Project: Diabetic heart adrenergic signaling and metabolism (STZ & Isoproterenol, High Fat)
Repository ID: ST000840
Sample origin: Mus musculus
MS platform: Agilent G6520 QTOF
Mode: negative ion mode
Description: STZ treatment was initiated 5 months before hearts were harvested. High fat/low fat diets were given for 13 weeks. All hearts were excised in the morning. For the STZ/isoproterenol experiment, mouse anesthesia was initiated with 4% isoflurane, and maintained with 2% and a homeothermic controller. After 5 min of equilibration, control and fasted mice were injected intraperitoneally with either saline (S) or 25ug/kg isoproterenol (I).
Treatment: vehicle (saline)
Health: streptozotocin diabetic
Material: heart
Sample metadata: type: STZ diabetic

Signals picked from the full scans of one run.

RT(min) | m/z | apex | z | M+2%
5.86 | 882.496 | 1.1e3 | - | -
5.88 | 289.042 | 3.8e3 | - | -
5.88 | 906.548 | 1.4e3 | - | -
5.88 | 487.122 | 1.3e3 | - | -
5.88 | 177.031 | 9.5e2 | - | -
5.90 | 429.355 | 2.0e3 | 1 | -
5.90 | 407.139 | 1.4e3 | - | -
5.90 | 722.456 | 8.7e2 | - | -
5.91 | 625.235 | 1.9e3 | 1 | 38
5.91 | 711.915 | 8.8e2 | - | -
5.93 | 1048.600 | 2.0e3 | 1 | -
5.93 | 773.502 | 1.6e3 | - | -
5.93 | 488.229 | 1.4e3 | - | -
5.93 | 680.592 | 1.2e3 | - | -
5.93 | 222.084 | 1.2e3 | - | -
5.93 | 254.062 | 1.2e3 | - | -
5.95 | 647.219 | 1.8e3 | - | -
5.95 | 777.509 | 1.3e3 | - | -
5.95 | 845.512 | 1.2e3 | - | -
5.95 | 846.586 | 1.2e3 | - | -
5.95 | 749.416 | 8.6e2 | - | -
5.96 | 763.536 | 1.3e3 | - | -
5.96 | 368.345 | 1.3e3 | - | -
5.96 | 882.511 | 1.1e3 | - | -
5.96 | 131.056 | 8.8e2 | - | -
5.98 | 894.554 | 1.2e3 | - | -
5.98 | 253.203 | 9.7e2 | - | -
5.98 | 403.337 | 9.3e2 | - | -
5.98 | 907.553 | 9.1e2 | - | -
6.00 | 920.596 | 8.6e2 | - | -
6.00 | 171.126 | 8.4e2 | - | -
6.03 | 101.018 | 2.0e3 | - | -
6.03 | 777.522 | 1.5e3 | - | -
6.03 | 217.019 | 1.4e3 | - | -
6.03 | 874.557 | 1.1e3 | - | -
6.03 | 177.035 | 8.9e2 | - | -
6.05 | 311.208 | 1.7e3 | - | -
6.05 | 242.069 | 1.3e3 | - | -
6.05 | 642.529 | 9.9e2 | - | -
6.05 | 558.445 | 9.2e2 | 1 | -
